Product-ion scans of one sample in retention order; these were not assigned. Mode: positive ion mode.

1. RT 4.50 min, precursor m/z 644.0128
{"mz": [154.0191, 154.0534, 185.1034, 195.0823, 230.1053, 256.0873, 257.1165, 295.2251, 375.9500, 402.8060, 408.2133, 430.9622, 470.3096, 482.0026, 488.9323, 515.0065, 577.1833, 578.9836, 598.0670, 641.0040, 642.4367, 644.0138],
 "intensity": [50, 41, 39, 46, 39, 39, 41, 43, 49, 45, 50, 42, 60, 42, 41, 38, 52, 46, 48, 109, 57, 999]}

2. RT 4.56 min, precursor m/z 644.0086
{"mz": [154.9481, 202.9723, 253.0075, 294.9944, 335.6904, 374.2203, 380.9783, 399.0628, 412.9057, 459.9901, 486.0095, 487.9563, 550.2986, 551.9199, 562.9737, 579.0361, 582.9468, 588.4627, 596.6697, 598.9251, 623.0340, 644.0126],
 "intensity": [137, 82, 73, 100, 79, 113, 76, 79, 97, 79, 82, 79, 91, 100, 100, 82, 97, 113, 79, 91, 76, 999]}

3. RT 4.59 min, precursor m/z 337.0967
{"mz": [117.9969, 156.0625, 160.9970, 164.0426, 176.1227, 227.0710, 228.8553, 245.1487, 266.9661, 279.2343, 280.1722, 284.9740, 284.9921, 285.0239, 304.8498, 310.9969, 313.2071, 326.9091, 331.2228, 332.9078],
 "intensity": [316, 483, 599, 649, 466, 450, 433, 383, 366, 266, 400, 383, 333, 366, 316, 533, 483, 316, 999, 366]}

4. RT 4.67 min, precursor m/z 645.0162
{"mz": [179.0195, 202.9942, 297.9318, 297.9645, 298.1633, 298.8882, 321.0613, 361.4187, 370.9778, 387.9603, 405.1580, 406.0024, 418.0148, 424.9149, 483.0069, 496.0045, 521.8761, 526.8757, 559.2569, 563.4865, 596.4431, 645.0155],
 "intensity": [624, 541, 687, 479, 666, 583, 500, 562, 729, 645, 749, 770, 666, 583, 687, 520, 479, 583, 708, 708, 479, 999]}

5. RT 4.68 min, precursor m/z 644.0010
{"mz": [118.0824, 154.9442, 173.0796, 201.9699, 228.1766, 255.9176, 272.8079, 281.0498, 301.8802, 362.9121, 406.7963, 468.8458, 520.0828, 563.0010, 581.8420, 581.9560, 595.0152, 599.0405, 612.9885, 631.6580, 641.0051, 641.4901],
 "intensity": [906, 843, 656, 656, 906, 812, 968, 875, 937, 999, 687, 999, 687, 812, 718, 718, 812, 812, 718, 812, 781, 749]}

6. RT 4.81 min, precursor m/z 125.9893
{"mz": [84.9592, 102.9743, 122.0344],
 "intensity": [999, 117, 105]}

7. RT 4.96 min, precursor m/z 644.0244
{"mz": [90.9758, 136.0080, 194.0139, 236.9268, 240.8286, 246.9169, 247.9332, 264.9977, 313.9095, 352.8712, 447.3649, 527.0243, 528.9915, 543.3453, 558.3789, 600.0071, 600.3152, 600.4895, 610.5186, 619.8843, 637.3677, 641.0076],
 "intensity": [999, 999, 804, 584, 487, 560, 609, 658, 609, 706, 512, 682, 512, 974, 682, 512, 512, 560, 755, 730, 584, 609]}

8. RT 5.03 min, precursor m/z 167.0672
{"mz": [84.9598, 97.0333, 102.9675, 102.9919, 108.9611, 124.0927, 125.9865, 132.0278, 139.9851, 144.0056, 149.0664, 150.0674, 162.0074, 163.0295],
 "intensity": [999, 113, 140, 83, 89, 56, 425, 140, 77, 95, 56, 65, 511, 65]}

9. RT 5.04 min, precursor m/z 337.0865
{"mz": [85.1005, 132.9335, 170.9573, 173.1320, 176.9399, 191.9811, 232.9163, 238.9557, 271.2059, 272.0616, 272.9875, 277.0133, 293.1155, 295.0137, 303.0345, 305.0295, 310.8429, 314.0425, 314.9305, 316.1435, 331.1809, 335.2173],
 "intensity": [559, 340, 400, 540, 540, 400, 320, 380, 500, 820, 380, 660, 320, 519, 719, 519, 340, 380, 480, 959, 380, 999]}

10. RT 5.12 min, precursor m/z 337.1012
{"mz": [173.0108, 179.1796, 180.9545, 207.0195, 229.1015, 229.2678, 234.9032, 243.1994, 261.0803, 269.1031, 290.8967, 290.9329, 294.9061, 301.2032, 309.0013, 310.9157, 314.2096, 320.1540, 325.1657, 331.2014, 335.1786, 337.1035],
 "intensity": [48, 44, 44, 72, 39, 39, 83, 77, 64, 46, 48, 72, 50, 39, 48, 55, 81, 57, 50, 116, 53, 999]}

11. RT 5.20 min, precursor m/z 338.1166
{"mz": [116.9894, 124.0144, 139.1132, 144.9951, 149.9411, 155.0059, 173.0718, 216.0722, 218.8431, 235.8597, 240.9802, 248.9816, 253.9439, 299.7044, 321.3488, 331.2032, 332.3981, 338.1121],
 "intensity": [376, 337, 402, 298, 234, 272, 337, 415, 363, 311, 402, 415, 259, 285, 415, 545, 259, 999]}

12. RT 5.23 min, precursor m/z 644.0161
{"mz": [139.0397, 158.9958, 177.0076, 212.2097, 239.0127, 247.2470, 256.9677, 277.0143, 316.0949, 317.0617, 366.2150, 384.9830, 446.9618, 475.0717, 499.4292, 520.8914, 554.4162, 560.8320, 588.8612, 619.9420, 641.0099, 644.0115],
 "intensity": [71, 73, 69, 67, 51, 71, 71, 67, 67, 78, 91, 64, 64, 64, 58, 67, 51, 51, 75, 67, 229, 999]}

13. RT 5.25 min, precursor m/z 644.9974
{"mz": [98.9846, 109.0262, 151.0728, 172.9294, 268.9652, 274.0973, 316.9012, 344.1194, 370.7469, 413.6545, 434.7430, 476.4764, 496.8169, 497.4807, 535.0838, 553.0571, 585.4863, 601.0166, 604.5091, 613.4529, 615.6708, 645.0006],
 "intensity": [666, 589, 666, 564, 564, 589, 564, 845, 564, 922, 999, 589, 845, 820, 615, 589, 564, 641, 641, 564, 820, 768]}

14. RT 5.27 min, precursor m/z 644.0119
{"mz": [127.0972, 133.9734, 138.0034, 164.9858, 179.1057, 180.9257, 257.0047, 262.8928, 400.3065, 434.1318, 448.7724, 457.8633, 461.0264, 494.3165, 502.0674, 574.1116, 580.4841, 593.6361, 604.7805, 641.2875, 641.5125, 644.0103],
 "intensity": [76, 82, 91, 88, 70, 82, 73, 76, 143, 70, 70, 73, 82, 79, 76, 104, 85, 70, 73, 140, 85, 999]}

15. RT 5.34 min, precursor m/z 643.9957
{"mz": [99.0039, 156.8964, 265.2540, 278.0388, 292.8870, 298.8400, 357.2041, 395.0112, 425.0496, 455.9705, 496.3344, 541.0062, 541.1599, 575.8302, 581.0016, 593.0003, 597.0349, 610.6185, 621.5264, 641.0023, 641.4986, 642.0978],
 "intensity": [731, 682, 658, 975, 706, 560, 633, 658, 585, 609, 706, 901, 560, 560, 633, 682, 585, 828, 804, 853, 755, 999]}

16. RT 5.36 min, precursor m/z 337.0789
{"mz": [113.0343, 133.0916, 158.9283, 160.0280, 170.1081, 239.0090, 239.9288, 242.0548, 265.1381, 281.0711, 286.9289, 290.9477, 293.8901, 298.0210, 300.0881, 302.1642, 307.9768, 309.1231, 312.2042, 331.2156, 333.2291, 335.1854],
 "intensity": [359, 453, 500, 343, 390, 312, 468, 375, 406, 484, 515, 343, 718, 421, 328, 343, 375, 359, 453, 999, 515, 343]}

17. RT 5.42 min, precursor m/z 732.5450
{"mz": [162.1134, 180.9254, 184.0697, 215.1746, 233.1807, 248.8590, 293.2164, 322.0324, 342.6621, 353.1144, 443.0976, 464.9118, 473.0701, 475.3125, 514.0399, 543.0298, 558.7736, 571.8889, 626.6324, 644.9375, 691.0303, 710.9776],
 "intensity": [531, 999, 659, 468, 701, 510, 489, 553, 531, 595, 468, 489, 468, 616, 489, 510, 531, 468, 489, 489, 574, 765]}

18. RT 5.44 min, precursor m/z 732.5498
{"mz": [184.0696, 204.9315, 220.9393, 233.1833, 239.2395, 241.1076, 334.9172, 400.0321, 406.0669, 523.9936, 526.7486, 621.4201, 631.7723, 642.3700, 655.0480, 673.3466, 687.0975, 697.2104, 698.9833, 701.0624, 708.7786, 715.9736],
 "intensity": [999, 403, 343, 492, 388, 462, 313, 432, 328, 328, 358, 432, 358, 343, 432, 403, 432, 432, 328, 313, 432, 343]}

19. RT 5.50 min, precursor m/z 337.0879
{"mz": [84.9637, 110.9758, 132.8872, 137.9694, 179.0224, 185.0086, 193.1223, 215.0651, 221.8941, 234.9616, 249.0023, 252.8133, 254.0015, 290.0919, 301.8940, 312.0329, 315.0223, 328.7241, 331.2122, 333.0260, 334.8383, 335.1878],
 "intensity": [682, 439, 561, 634, 439, 804, 536, 780, 658, 707, 999, 561, 585, 488, 731, 512, 512, 561, 658, 682, 512, 634]}

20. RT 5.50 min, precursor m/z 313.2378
{"mz": [128.9946, 149.0588, 165.1656, 181.0853, 211.0657, 213.9429, 223.0612, 226.8969, 227.1428, 231.2182, 251.1058, 254.9653, 255.0900, 263.0350, 266.9053, 266.9877, 282.0146, 288.8732, 290.9972, 302.1212, 307.9451, 311.0872],
 "intensity": [115, 999, 122, 169, 182, 155, 209, 155, 189, 182, 142, 115, 128, 115, 128, 108, 135, 108, 148, 155, 122, 142]}

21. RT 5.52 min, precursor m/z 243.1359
{"mz": [97.9876, 157.0145, 191.0327, 210.1259, 225.0533, 228.9043, 232.0434, 232.9273, 243.1360],
 "intensity": [77, 94, 109, 77, 82, 88, 74, 77, 999]}

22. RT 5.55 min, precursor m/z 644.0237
{"mz": [101.0606, 113.0048, 164.0314, 197.0271, 206.9247, 214.9667, 268.9257, 271.0853, 289.0113, 317.0525, 421.0442, 439.1827, 506.5769, 520.3487, 521.8999, 534.8116, 559.1312, 563.7299, 568.7886, 621.4359, 627.5314, 640.4819],
 "intensity": [618, 737, 547, 571, 476, 690, 523, 761, 666, 880, 500, 523, 737, 809, 833, 999, 809, 595, 761, 618, 523, 571]}

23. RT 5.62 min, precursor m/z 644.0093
{"mz": [121.1000, 155.1222, 167.0407, 263.0901, 312.0211, 317.0666, 350.1367, 394.8578, 425.2958, 465.3941, 504.7336, 539.9750, 567.7012, 568.0045, 589.0275, 595.4001, 596.9410, 602.0159, 623.3714, 633.5911, 642.0104, 644.0110],
 "intensity": [74, 82, 120, 87, 82, 90, 56, 74, 64, 61, 61, 64, 59, 61, 59, 72, 82, 79, 72, 59, 108, 999]}

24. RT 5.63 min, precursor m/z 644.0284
{"mz": [98.9822, 127.0368, 169.0648, 248.8386, 256.0793, 308.9505, 311.1340, 317.0629, 340.2231, 372.9236, 454.7690, 518.9268, 525.7485, 528.5434, 602.0203, 605.3767, 609.3039, 619.0593, 623.4049, 633.6712, 635.9834, 641.0104],
 "intensity": [406, 372, 542, 474, 390, 440, 508, 999, 525, 406, 440, 542, 372, 559, 390, 440, 542, 440, 390, 508, 406, 406]}

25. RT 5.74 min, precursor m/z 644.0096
{"mz": [86.0969, 173.0229, 204.9257, 225.0196, 274.0976, 317.0715, 334.9529, 337.0090, 357.1380, 375.2314, 451.1401, 477.1594, 481.7288, 520.0992, 553.0444, 557.1184, 558.9692, 570.0182, 600.5256, 602.6011, 613.2133, 644.0142],
 "intensity": [72, 111, 59, 145, 54, 54, 54, 64, 64, 54, 54, 62, 57, 67, 62, 74, 59, 89, 62, 59, 74, 999]}

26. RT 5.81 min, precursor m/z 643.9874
{"mz": [98.9839, 198.9108, 206.9965, 216.1147, 223.0646, 257.8740, 299.0512, 317.0344, 317.0572, 322.0188, 368.9274, 396.7714, 419.9792, 436.9618, 480.5703, 484.8990, 516.9116, 571.9898, 581.1776, 597.4558, 618.7617, 619.1537],
 "intensity": [248, 357, 211, 229, 284, 220, 211, 312, 999, 293, 312, 211, 275, 220, 229, 229, 238, 238, 275, 321, 293, 238]}

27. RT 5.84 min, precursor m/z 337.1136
{"mz": [111.0083, 125.0274, 136.9177, 201.0250, 209.9801, 228.8838, 230.9492, 240.0250, 255.9770, 283.8949, 285.1360, 288.9276, 302.0822, 310.8513, 329.2013, 331.2083],
 "intensity": [393, 393, 321, 375, 643, 321, 303, 393, 482, 339, 535, 446, 518, 446, 393, 999]}

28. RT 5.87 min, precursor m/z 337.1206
{"mz": [133.9712, 136.9276, 168.0412, 173.1526, 195.0876, 211.0935, 212.0901, 216.0814, 224.9423, 229.1130, 235.0146, 239.1605, 250.8442, 298.3587, 314.2162, 335.2262],
 "intensity": [381, 290, 490, 381, 363, 290, 708, 399, 999, 418, 381, 381, 363, 381, 835, 290]}

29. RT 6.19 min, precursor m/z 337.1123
{"mz": [139.0346, 192.0415, 195.1212, 211.1650, 220.0080, 230.1522, 232.8351, 265.1624, 275.8564, 309.0011, 310.9720, 327.1983, 335.2094],
 "intensity": [416, 520, 416, 625, 375, 999, 500, 458, 354, 437, 666, 666, 333]}

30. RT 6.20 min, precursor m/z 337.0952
{"mz": [169.1172, 193.0079, 223.0127, 257.9390, 270.3301, 279.8892, 315.0007, 330.9293, 331.0006],
 "intensity": [538, 999, 577, 384, 711, 730, 442, 615, 557]}

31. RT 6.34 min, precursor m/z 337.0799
{"mz": [103.0522, 137.1352, 152.0734, 180.9931, 210.9147, 214.1305, 222.8727, 250.9600, 258.8453, 288.8329, 288.9956, 299.2797, 308.9909, 316.0299, 330.9131, 335.1430],
 "intensity": [487, 692, 538, 487, 871, 666, 999, 615, 410, 589, 512, 589, 615, 692, 461, 435]}

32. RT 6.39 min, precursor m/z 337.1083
{"mz": [80.9457, 168.0348, 190.9666, 208.1313, 221.1850, 234.9447, 248.9629, 287.0942, 309.1324, 313.9093, 315.0433, 319.2417, 329.9053, 331.2191, 332.1916, 337.1048],
 "intensity": [78, 69, 72, 87, 75, 63, 63, 84, 78, 81, 78, 51, 63, 129, 48, 999]}

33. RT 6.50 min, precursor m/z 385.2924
{"mz": [113.0264, 155.0003, 169.0194, 184.0763, 203.0262, 203.0653, 209.0688, 231.9173, 248.8750, 253.0661, 263.9076, 297.8401, 307.1769, 331.9461, 343.2525, 358.0752, 385.2898],
 "intensity": [75, 105, 75, 78, 82, 78, 75, 85, 82, 82, 78, 109, 92, 54, 78, 75, 999]}

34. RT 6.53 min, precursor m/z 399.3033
{"mz": [115.9631, 119.0637, 135.1227, 187.9383, 195.0135, 197.0080, 212.9220, 227.1607, 250.9517, 299.1526, 327.9739, 332.9016, 333.9006, 339.2264, 357.2341, 357.9938, 366.9946, 371.2640, 378.2018, 379.0034, 387.7574, 397.2144],
 "intensity": [489, 693, 428, 530, 652, 836, 428, 693, 448, 428, 469, 509, 509, 489, 999, 469, 448, 448, 591, 469, 530, 530]}

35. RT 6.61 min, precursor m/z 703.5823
{"mz": [136.0085, 144.0695, 152.0370, 175.0409, 184.0734, 185.0756, 186.0523, 186.0796, 186.2190, 191.0179, 225.0008, 231.0327, 433.1599, 449.8129, 477.1907, 639.8627, 644.0145, 647.8465, 654.9028, 664.6963, 701.7894, 703.5731],
 "intensity": [70, 48, 54, 43, 999, 218, 48, 43, 45, 38, 47, 64, 41, 39, 41, 54, 159, 39, 38, 55, 57, 398]}

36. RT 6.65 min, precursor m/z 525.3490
{"mz": [88.0417, 106.0493, 117.0872, 164.9883, 173.0246, 184.0638, 220.8869, 298.8900, 319.1866, 341.3066, 371.2488, 382.8797, 417.8869, 421.2819, 438.2413, 478.3196, 482.5303, 492.0161, 508.2930, 509.3123, 512.2075, 525.3556],
 "intensity": [80, 74, 132, 64, 80, 80, 123, 92, 70, 515, 98, 77, 74, 80, 74, 80, 77, 67, 101, 123, 74, 999]}

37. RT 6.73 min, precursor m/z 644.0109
{"mz": [125.0618, 128.0690, 128.9476, 140.0663, 184.0753, 227.2866, 230.0345, 271.0486, 333.9316, 342.8416, 392.8554, 410.2188, 445.4598, 480.7436, 526.2868, 532.9577, 577.9816, 583.1022, 587.2542, 620.2428, 621.8033, 644.0084],
 "intensity": [78, 102, 89, 78, 150, 58, 65, 68, 85, 58, 75, 92, 72, 75, 68, 65, 82, 58, 126, 85, 82, 999]}

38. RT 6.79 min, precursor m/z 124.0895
{"mz": [84.0420, 124.0868],
 "intensity": [48, 999]}

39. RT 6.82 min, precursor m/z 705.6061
{"mz": [86.0976, 184.0739, 185.0771, 314.0099, 342.2866, 554.1091, 558.4069, 563.5045, 644.0151, 691.3126, 702.9535, 703.5768, 705.5991],
 "intensity": [55, 999, 93, 34, 33, 37, 31, 60, 39, 41, 38, 177, 80]}

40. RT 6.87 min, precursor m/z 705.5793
{"mz": [92.0583, 145.8327, 184.0737, 185.0746, 416.9738, 563.5398, 564.5091, 644.0016, 703.5652],
 "intensity": [31, 47, 999, 118, 32, 40, 37, 84, 159]}

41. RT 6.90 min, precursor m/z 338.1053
{"mz": [82.9454, 107.0845, 160.9951, 165.8592, 166.0616, 177.1341, 200.9514, 204.9940, 210.9117, 247.0554, 251.0354, 261.1058, 271.1182, 276.9338, 283.8958, 308.1500, 311.0320, 313.2040, 334.3643, 338.1044],
 "intensity": [376, 318, 449, 376, 261, 362, 391, 463, 261, 275, 579, 449, 376, 232, 333, 290, 232, 275, 275, 999]}

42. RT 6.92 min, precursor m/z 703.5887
{"mz": [184.0742, 185.0771, 562.4929, 563.5094, 564.4967, 644.0046],
 "intensity": [999, 56, 34, 117, 44, 68]}

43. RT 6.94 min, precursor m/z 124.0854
{"mz": [107.0576, 124.0867],
 "intensity": [65, 999]}

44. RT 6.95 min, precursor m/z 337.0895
{"mz": [80.9443, 107.9644, 149.1330, 151.1031, 193.0320, 193.1963, 265.2765, 270.9916, 271.9657, 274.0777, 312.8680, 334.7234],
 "intensity": [691, 807, 691, 807, 615, 960, 960, 807, 999, 922, 653, 653]}

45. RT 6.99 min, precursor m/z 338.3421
{"mz": [81.0723, 83.0194, 95.0815, 97.0966, 125.0953, 134.9908, 135.1224, 143.0013, 180.0667, 183.9911, 205.1968, 208.2088, 247.2512, 254.2506, 268.1344, 275.0090, 282.1249, 288.6984, 290.0958, 297.9755, 333.7253, 338.3449],
 "intensity": [145, 150, 140, 150, 192, 124, 202, 145, 119, 140, 160, 114, 145, 114, 166, 145, 119, 119, 124, 119, 160, 999]}

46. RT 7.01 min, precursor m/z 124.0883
{"mz": [84.9602, 107.0594, 116.9714, 124.0871],
 "intensity": [67, 96, 73, 999]}

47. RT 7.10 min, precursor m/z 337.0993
{"mz": [167.0083, 177.0038, 190.9125, 207.0499, 235.1248, 243.0067, 249.1825, 279.0104, 313.0128, 329.1991],
 "intensity": [533, 710, 533, 377, 400, 400, 377, 755, 999, 355]}

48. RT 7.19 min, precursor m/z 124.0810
{"mz": [116.9723],
 "intensity": [999]}

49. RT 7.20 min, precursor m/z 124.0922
{"mz": [83.0622, 84.9584, 100.9392],
 "intensity": [566, 999, 666]}

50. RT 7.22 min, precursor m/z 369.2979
{"mz": [86.0608, 101.0687, 107.9655, 114.0982, 119.0883, 134.0777, 144.0891, 147.1168, 149.1366, 151.0753, 159.9642, 184.0739, 216.9658, 271.1751, 308.9975, 315.1496, 321.1472, 328.0318, 359.2766, 369.2973],
 "intensity": [74, 87, 65, 124, 78, 81, 87, 56, 93, 118, 102, 93, 65, 62, 84, 62, 68, 102, 90, 999]}

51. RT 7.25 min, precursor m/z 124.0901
{"mz": [83.0612, 84.9590, 113.9593, 115.9614, 124.0865],
 "intensity": [78, 145, 59, 100, 999]}

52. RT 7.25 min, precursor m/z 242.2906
{"mz": [124.1114, 138.9610, 175.9522, 225.1408],
 "intensity": [999, 839, 640, 879]}

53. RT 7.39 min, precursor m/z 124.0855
{"mz": [83.0574, 107.0629, 116.9713, 124.0866],
 "intensity": [57, 32, 48, 999]}

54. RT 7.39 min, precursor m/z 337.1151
{"mz": [97.1021, 133.9516, 142.1167, 175.1078, 237.0701, 244.8803, 274.1853],
 "intensity": [999, 558, 705, 470, 705, 735, 470]}

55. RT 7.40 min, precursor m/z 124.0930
{"mz": [83.0608, 84.9586],
 "intensity": [648, 999]}

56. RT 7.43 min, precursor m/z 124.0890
{"mz": [83.0624, 124.0878],
 "intensity": [74, 999]}

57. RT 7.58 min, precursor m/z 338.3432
{"mz": [115.9593, 123.1194, 125.1018, 128.9538, 138.1338, 153.1315, 184.0733, 199.0306, 260.8475, 265.0050, 278.8958, 298.9897, 303.3171, 304.3125, 328.9005, 336.3175, 338.3435],
 "intensity": [188, 198, 228, 247, 208, 217, 217, 208, 217, 168, 168, 257, 396, 277, 188, 188, 999]}

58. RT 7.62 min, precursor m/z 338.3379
{"mz": [95.0844, 147.0858, 154.0944, 175.1251, 183.1609, 190.8842, 225.1098, 254.9906, 264.2699, 321.3109, 322.2193, 338.3409],
 "intensity": [449, 673, 388, 489, 693, 693, 571, 408, 510, 449, 612, 999]}

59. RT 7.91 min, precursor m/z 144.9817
{"mz": [98.9827, 102.9706, 121.9661, 127.9741, 129.9696, 131.9608, 140.9782, 144.9820],
 "intensity": [91, 67, 999, 88, 54, 189, 111, 240]}

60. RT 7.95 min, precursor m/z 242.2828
{"mz": [106.9439, 114.1314, 135.0016, 180.9168, 216.1255, 233.8759],
 "intensity": [444, 888, 722, 749, 944, 999]}

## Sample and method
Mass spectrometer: impact
Run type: blank
Method: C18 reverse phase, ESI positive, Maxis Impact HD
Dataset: Malawi Legume Study
